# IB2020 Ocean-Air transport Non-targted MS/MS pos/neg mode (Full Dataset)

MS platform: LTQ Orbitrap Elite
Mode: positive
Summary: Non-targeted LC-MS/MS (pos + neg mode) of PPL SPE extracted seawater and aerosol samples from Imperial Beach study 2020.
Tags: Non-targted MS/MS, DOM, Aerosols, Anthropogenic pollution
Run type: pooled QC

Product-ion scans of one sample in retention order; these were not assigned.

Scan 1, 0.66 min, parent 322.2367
[53.0259,150]; [53.8934,154]; [108.0712,164]; [124.9535,185]; [209.1638,999]; [214.7511,182]; [238.9015,206]; [304.1577,162].

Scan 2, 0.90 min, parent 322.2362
[77.9159,228]; [103.9227,233]; [108.0768,246]; [116.9208,247]; [130.9231,208]; [175.0573,249]; [209.1636,999]; [210.8869,221]; [255.2718,249]; [286.1414,217]; [304.1562,361].

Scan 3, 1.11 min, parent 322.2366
[52.0423,164]; [56.0295,153]; [64.8889,181]; [89.9080,229]; [195.7985,178]; [209.1636,999]; [226.1905,197]; [228.0216,166]; [304.1190,206]; [306.7965,164].

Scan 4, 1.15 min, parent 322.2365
[69.9708,265]; [87.0159,256]; [168.9241,275]; [209.1628,999]; [230.0573,265]; [244.2598,295]; [262.1446,551]; [264.2534,299]; [308.8121,267]; [308.8450,328]; [312.0035,274].

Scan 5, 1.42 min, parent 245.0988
[62.8967,7]; [74.1078,7]; [83.0853,9]; [125.8282,7]; [127.1227,9]; [161.0955,11]; [171.1169,12]; [175.1107,8]; [185.0960,14]; [185.1319,12]; [199.1115,23]; [199.1477,12]; [203.1065,23]; [217.0851,9]; [217.1220,16]; [227.1063,18]; [227.1427,13]; [245.0975,999].

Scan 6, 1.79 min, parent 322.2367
[60.9847,196]; [70.0637,163]; [79.0284,221]; [97.8537,189]; [209.1639,999].

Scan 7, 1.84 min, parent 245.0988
[109.0630,9]; [133.1011,15]; [157.1004,12]; [157.8028,8]; [185.0955,20]; [185.1318,18]; [188.8764,8]; [189.0902,15]; [199.1111,21]; [199.1472,12]; [203.1058,16]; [203.1421,8]; [213.0889,8]; [217.1223,13]; [217.1586,9]; [227.1054,26]; [227.1430,11]; [245.0975,999].

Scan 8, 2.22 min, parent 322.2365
[52.0583,285]; [57.0656,270]; [84.0276,300]; [85.1117,328]; [114.0914,406]; [143.8271,364]; [149.9894,487]; [158.8500,334]; [159.8126,333]; [181.0390,297]; [209.1639,999]; [223.9733,315]; [226.1919,338]; [248.8313,477].

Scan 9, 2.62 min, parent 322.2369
[61.9579,194]; [70.9136,190]; [72.0073,217]; [119.8814,264]; [207.8010,238]; [209.1638,999]; [289.3013,264].

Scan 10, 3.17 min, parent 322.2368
[141.9598,225]; [152.0204,274]; [181.1791,239]; [190.9892,243]; [194.0872,232]; [209.1641,999]; [304.1561,283]; [305.0990,279].

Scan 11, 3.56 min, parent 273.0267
[108.0436,221]; [116.0270,35]; [118.0227,31]; [156.0105,999]; [157.0142,72]; [158.0059,896]; [273.0260,241].

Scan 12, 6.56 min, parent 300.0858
[90.0537,67]; [93.0225,70]; [100.8663,61]; [125.0471,58]; [141.1511,67]; [145.8314,64]; [152.0143,70]; [169.0161,57]; [258.7471,69]; [259.3209,75]; [269.2951,58]; [272.0899,136]; [300.0856,999].

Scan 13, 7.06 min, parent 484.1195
[63.9957,39]; [74.9459,37]; [121.1434,40]; [123.0082,35]; [128.0777,39]; [131.8785,49]; [152.0173,43]; [190.9932,37]; [202.1217,146]; [261.8922,41]; [282.2272,38]; [282.8474,39]; [292.1565,151]; [307.1421,81]; [323.1374,999]; [449.8627,39]; [484.1167,922].

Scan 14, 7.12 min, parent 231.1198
[60.0687,7]; [62.9567,8]; [71.0544,8]; [121.9140,8]; [147.0788,9]; [162.0237,9]; [185.0957,10]; [189.1262,21]; [199.0562,9]; [203.1062,13]; [213.0905,19]; [213.1272,22]; [231.1190,999].

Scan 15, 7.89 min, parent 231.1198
[61.0637,9]; [63.0220,9]; [147.0941,11]; [156.8784,11]; [171.1151,19]; [173.0950,13]; [175.1099,11]; [185.0946,22]; [185.1313,21]; [190.7744,10]; [198.0542,11]; [203.1056,17]; [213.1250,23]; [231.1189,999].

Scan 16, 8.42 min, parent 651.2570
[268.0837,22]; [336.1185,686]; [337.1221,999]; [338.1242,692].

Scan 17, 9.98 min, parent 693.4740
[68.0120,39]; [170.9431,43]; [184.0719,137]; [238.8029,54]; [331.8138,45]; [552.5217,100]; [573.1821,42]; [585.2891,48]; [693.4717,999].

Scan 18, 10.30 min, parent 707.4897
[59.9018,37]; [78.0012,35]; [101.9459,36]; [156.8354,37]; [161.9364,34]; [172.0084,35]; [184.0726,130]; [191.0269,33]; [204.0898,41]; [257.1839,38]; [258.9196,38]; [365.3255,36]; [369.2611,34]; [421.7535,38]; [707.4874,999].

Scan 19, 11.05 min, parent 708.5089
[52.0734,21]; [57.0384,23]; [168.1839,27]; [184.0718,49]; [227.1992,91]; [270.7294,24]; [341.0927,26]; [439.2007,92]; [495.2623,986]; [496.7611,28]; [498.3734,55]; [551.3242,999]; [607.3864,386]; [610.3234,22]; [663.4363,60]; [695.5964,25].

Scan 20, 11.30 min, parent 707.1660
[58.0347,34]; [69.0441,31]; [81.0916,28]; [197.0765,51]; [203.2415,29]; [203.2593,31]; [211.0917,47]; [213.1111,41]; [283.2602,47]; [385.0128,30]; [423.1965,172]; [442.5421,32]; [471.2380,29]; [519.3654,139]; [533.3789,145]; [601.9807,29]; [615.3162,29]; [707.1647,999].

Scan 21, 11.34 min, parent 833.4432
[182.8353,23]; [270.9836,162]; [273.1768,42]; [323.1938,89]; [329.0256,89]; [555.2163,999]; [556.2115,26]; [605.2319,403]; [833.4386,616].

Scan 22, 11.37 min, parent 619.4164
[71.0847,16]; [83.9737,16]; [149.9872,16]; [175.9798,16]; [181.0814,31]; [220.1339,16]; [294.2237,16]; [349.1595,71]; [363.1734,34]; [425.3246,19]; [439.3308,30]; [447.3011,37]; [461.3185,53]; [467.3675,57]; [472.1335,16]; [489.3523,135]; [595.0032,26]; [619.4092,999].

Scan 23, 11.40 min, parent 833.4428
[270.9838,138]; [273.1778,57]; [288.9979,30]; [323.1935,89]; [329.0245,75]; [555.2167,999]; [573.0409,26]; [605.2317,355]; [833.4383,674].

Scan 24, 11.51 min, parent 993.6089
[147.0650,21]; [201.1114,29]; [306.8206,15]; [313.2346,110]; [401.2119,30]; [481.2740,175]; [482.2765,24]; [535.3203,170]; [536.3195,45]; [668.6832,14]; [681.3770,112]; [682.3762,37]; [686.4675,15]; [735.4115,42]; [736.4134,16]; [881.4730,17]; [985.2697,15]; [993.6038,999].

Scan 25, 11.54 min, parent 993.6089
[54.9921,69]; [66.0798,71]; [68.0869,104]; [78.9783,65]; [116.1081,63]; [253.8196,70]; [299.6840,66]; [430.1498,67]; [448.7527,70]; [468.7731,65]; [481.2690,164]; [534.4213,74]; [535.3142,121]; [681.3680,139]; [716.6475,71]; [735.4127,114]; [740.2491,64]; [993.6016,999].

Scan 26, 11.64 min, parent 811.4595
[83.9844,36]; [151.1998,36]; [230.9910,55]; [270.9836,175]; [273.1783,61]; [285.2406,65]; [301.2099,97]; [311.2533,38]; [313.2681,63]; [325.2345,140]; [329.0252,91]; [375.2461,221]; [555.2160,783]; [583.2482,852]; [585.4453,683]; [587.1007,38]; [608.3878,41]; [811.4540,999].

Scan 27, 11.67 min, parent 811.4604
[230.9922,67]; [267.0670,36]; [270.9842,208]; [273.1794,90]; [285.2417,79]; [301.2108,112]; [325.2338,117]; [329.0252,98]; [349.3657,37]; [357.2403,38]; [375.2476,176]; [530.5664,38]; [555.2176,769]; [583.2482,760]; [585.4447,537]; [600.0480,37]; [608.3861,53]; [811.4550,999].

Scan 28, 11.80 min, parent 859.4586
[270.9840,171]; [288.9949,38]; [301.2073,55]; [321.1778,112]; [329.0238,83]; [583.2476,999]; [584.2458,49]; [603.2161,360]; [859.4538,680].

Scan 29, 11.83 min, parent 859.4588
[270.9843,146]; [288.9954,31]; [301.2095,53]; [321.1780,114]; [329.0250,104]; [555.2123,27]; [583.2479,999]; [584.2540,64]; [603.2162,374]; [604.2167,37]; [859.4537,609].

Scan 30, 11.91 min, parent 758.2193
[91.0564,192]; [114.0722,31]; [149.0437,155]; [167.0541,352]; [221.0829,106]; [225.0412,209]; [227.0204,31]; [239.0928,346]; [281.0488,135]; [285.0069,60]; [299.0592,999]; [303.0188,30]; [341.0136,63]; [344.9734,158]; [355.0667,246]; [359.0255,716]; [415.0336,204]; [429.0849,56].
